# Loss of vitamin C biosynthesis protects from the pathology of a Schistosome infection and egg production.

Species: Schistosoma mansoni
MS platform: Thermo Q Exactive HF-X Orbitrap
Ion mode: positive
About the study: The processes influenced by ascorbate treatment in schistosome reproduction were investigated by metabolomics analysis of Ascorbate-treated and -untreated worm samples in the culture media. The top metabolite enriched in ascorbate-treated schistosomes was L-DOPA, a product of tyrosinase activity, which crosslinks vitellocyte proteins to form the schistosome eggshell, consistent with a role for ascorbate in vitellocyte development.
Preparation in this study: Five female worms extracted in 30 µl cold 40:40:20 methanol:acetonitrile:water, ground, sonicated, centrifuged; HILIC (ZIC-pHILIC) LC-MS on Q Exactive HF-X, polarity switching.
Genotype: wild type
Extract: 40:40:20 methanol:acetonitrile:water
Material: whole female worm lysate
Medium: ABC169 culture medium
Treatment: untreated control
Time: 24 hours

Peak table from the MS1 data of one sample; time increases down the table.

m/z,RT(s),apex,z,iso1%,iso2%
597.148,435,2.4e5,-,-,-
258.189,437,2.1e6,-,-,-
247.128,437,8.2e5,-,-,-
507.152,437,6.3e5,-,-,-
236.992,437,5.2e5,-,-,-
116.107,437,2.4e5,-,-,-
491.178,438,1.1e6,-,-,-
225.394,438,7.5e5,-,-,-
168.076,438,5.0e5,-,-,-
595.151,439,7.9e5,-,-,-
397.645,439,5.2e5,-,-,-
147.076,440,2.3e6,-,-,-
258.122,440,1.9e6,-,-,-
258.139,440,1.0e6,-,-,-
114.055,440,5.9e5,-,-,-
260.170,440,5.6e5,-,-,-
530.190,440,4.9e5,-,-,-
77.822,440,2.5e5,-,-,-
362.082,441,2.5e6,-,-,-
258.082,441,1.2e6,-,-,-
106.112,441,2.5e5,-,-,-
77.879,441,2.4e5,-,-,-
794.295,442,2.3e6,-,-,-
523.197,442,9.0e5,-,-,-
389.178,442,8.2e5,-,-,-
725.242,442,6.9e5,-,-,-
261.566,442,6.1e5,-,-,-
534.184,442,4.7e5,-,-,-
300.469,442,3.7e5,-,-,-
70.022,442,3.3e5,-,-,-
611.125,442,2.9e5,-,-,-
70.022,442,2.7e5,-,-,-
284.106,443,1.5e6,-,-,-
259.205,443,5.6e5,-,-,-
254.721,443,4.9e5,-,-,-
344.089,443,3.8e5,-,-,-
300.471,443,3.7e5,-,-,-
166.026,443,3.3e5,-,-,-
140.010,443,2.9e5,-,-,-
537.514,443,2.4e5,-,-,-
86.096,444,1.8e6,-,-,-
98.984,444,1.6e6,-,-,-
446.157,444,1.6e6,-,-,-
132.065,444,1.2e6,-,-,-
545.179,444,9.6e5,-,-,-
225.396,444,8.9e5,-,-,-
361.087,444,8.3e5,-,-,-
469.196,444,6.1e5,-,-,-
257.021,444,5.6e5,-,-,-
77.868,444,3.6e5,-,-,-
283.109,444,3.5e5,-,-,-
77.879,444,3.2e5,-,-,-
77.811,444,2.7e5,-,-,-
239.105,446,2.4e6,-,-,-
484.113,446,2.2e6,-,-,-
468.139,446,1.8e6,1,19,-
467.144,446,5.9e5,-,-,-
483.117,446,4.6e5,-,-,-
230.078,446,4.2e5,-,-,-
91.052,447,7.1e5,-,-,-
217.129,447,4.9e5,-,-,-
445.161,447,4.4e5,-,-,-
74.061,447,3.6e5,-,-,-
250.050,448,1.9e6,-,-,-
234.076,448,1.4e6,-,-,-
131.081,448,1.4e6,-,-,-
391.100,448,4.4e5,-,-,-
448.142,448,2.5e5,-,-,-
90.058,449,1.1e6,-,-,-
741.251,449,4.7e5,-,-,-
195.087,449,1.7e5,-,-,-
90.057,450,1.7e6,-,-,-
90.060,450,4.9e5,-,-,-
719.269,450,4.3e5,-,-,-
116.107,450,2.4e5,-,-,-
90.071,451,1.4e6,-,-,-
126.022,451,9.4e5,-,-,-
199.107,451,2.7e5,-,-,-
116.094,451,1.4e5,-,-,-
151.047,452,5.7e5,-,-,-
132.074,454,2.0e6,-,-,-
132.067,454,3.9e5,-,-,-
162.075,454,3.7e5,-,-,-
88.076,455,2.4e6,-,-,-
132.073,455,2.1e6,-,-,-
128.070,455,9.4e5,-,-,-
359.090,455,5.0e5,-,-,-
91.054,455,4.1e5,-,-,-
375.064,455,3.5e5,-,-,-
575.096,455,2.7e5,-,-,-
708.077,455,2.4e5,-,-,-
84.044,456,1.7e6,-,-,-
191.040,456,1.1e6,-,-,-
146.081,456,7.8e5,-,-,-
207.014,456,7.8e5,-,-,-
229.117,456,6.7e5,-,-,-
99.055,456,3.2e5,-,-,-
186.035,456,2.8e5,-,-,-
343.163,457,2.0e6,-,-,-
130.077,457,1.6e6,-,-,-
133.073,457,1.6e6,-,-,-
147.087,457,8.8e5,-,-,-
147.086,457,8.6e5,-,-,-
147.066,457,8.3e5,-,-,-
147.091,457,7.1e5,-,-,-
130.055,457,6.5e5,-,-,-
332.560,457,5.4e5,-,-,-
130.043,457,5.1e5,-,-,-
130.058,457,4.4e5,-,-,-
702.069,457,4.3e5,-,-,-
72.056,457,2.9e5,-,-,-
286.150,457,2.6e5,-,-,-
132.477,457,2.4e5,-,-,-
187.126,457,2.0e5,-,-,-
596.074,457,2.0e5,-,-,-
148.073,458,1.3e6,-,-,-
686.095,458,1.0e6,-,-,-
247.128,458,6.5e5,-,-,-
90.039,458,3.4e5,-,-,-
110.060,458,2.2e5,-,-,-
77.823,458,2.1e5,-,-,-
132.106,459,1.9e6,-,-,-
132.071,459,9.0e5,-,-,-
290.133,459,4.8e5,-,-,-
381.078,459,4.5e5,-,-,-
249.155,459,3.9e5,-,-,-
187.030,459,3.6e5,-,-,-
82.065,459,3.5e5,-,-,-
564.048,459,3.4e5,-,-,-
147.547,459,3.3e5,-,-,-
338.181,459,2.8e5,-,-,-
315.126,459,2.7e5,-,-,-
86.035,459,2.4e5,-,-,-
112.039,459,2.4e5,-,-,-
358.162,459,2.2e5,-,-,-
80.049,460,1.1e6,-,-,-
365.104,460,6.4e5,-,-,-
131.047,460,6.2e5,-,-,-
950.706,460,2.6e5,-,-,-
293.144,460,2.1e5,-,-,-
130.022,461,1.5e6,-,-,-
314.111,461,1.3e6,-,-,-
130.061,461,3.8e5,-,-,-
146.608,461,3.8e5,-,-,-
148.559,461,2.2e5,-,-,-
77.846,461,1.9e5,-,-,-
258.144,463,4.1e5,-,-,-
313.142,463,3.2e5,-,-,-
126.022,464,6.1e5,-,-,-
170.057,464,4.1e5,-,-,-
72.044,464,4.0e5,-,-,-
82.065,464,3.2e5,-,-,-
323.144,464,2.6e5,-,-,-
300.471,464,1.8e5,-,-,-
205.999,465,1.9e6,-,-,-
524.097,465,1.4e6,-,-,-
124.087,465,5.2e5,-,-,-
357.061,465,5.2e5,-,-,-
169.040,465,5.1e5,-,-,-
149.023,465,4.6e5,-,-,-
151.017,465,3.5e5,-,-,-
257.090,465,3.2e5,-,-,-
543.069,465,3.1e5,-,-,-
337.075,465,3.0e5,-,-,-
540.070,466,4.9e5,-,-,-
87.044,466,4.6e5,-,-,-
537.086,466,3.2e5,-,-,-
502.115,466,3.0e5,-,-,-
691.132,466,2.5e5,-,-,-
373.034,466,2.2e5,-,-,-
107.060,466,2.0e5,-,-,-
213.159,466,1.8e5,-,-,-
682.142,467,1.6e5,-,-,-
138.055,467,1.4e5,-,-,-
831.150,468,1.2e6,1,31,-
168.039,468,8.9e5,-,-,-
168.084,468,8.3e5,-,-,-
116.034,468,4.3e5,-,-,-
73.789,468,2.6e5,-,-,-
782.567,468,2.0e5,-,-,-
74.024,468,1.7e5,-,-,-
127.086,468,1.5e5,-,-,-
136.061,469,1.9e6,-,-,-
515.105,469,1.3e6,-,-,-
542.066,469,1.3e6,-,-,-
574.092,469,1.3e6,-,-,-
428.035,469,6.4e5,-,-,-
524.056,469,5.0e5,-,-,-
475.126,469,4.9e5,-,-,-
322.105,469,3.4e5,-,-,-
310.175,469,3.2e5,-,-,-
853.131,469,2.7e5,-,-,-
351.108,469,2.6e5,-,-,-
379.130,469,2.3e5,-,-,-
159.112,469,2.3e5,-,-,-
361.183,469,1.2e5,-,-,-
87.055,471,1.2e6,-,-,-
332.561,471,7.5e5,2,21,-
155.042,471,3.6e5,-,-,-
203.113,471,3.3e5,-,-,-
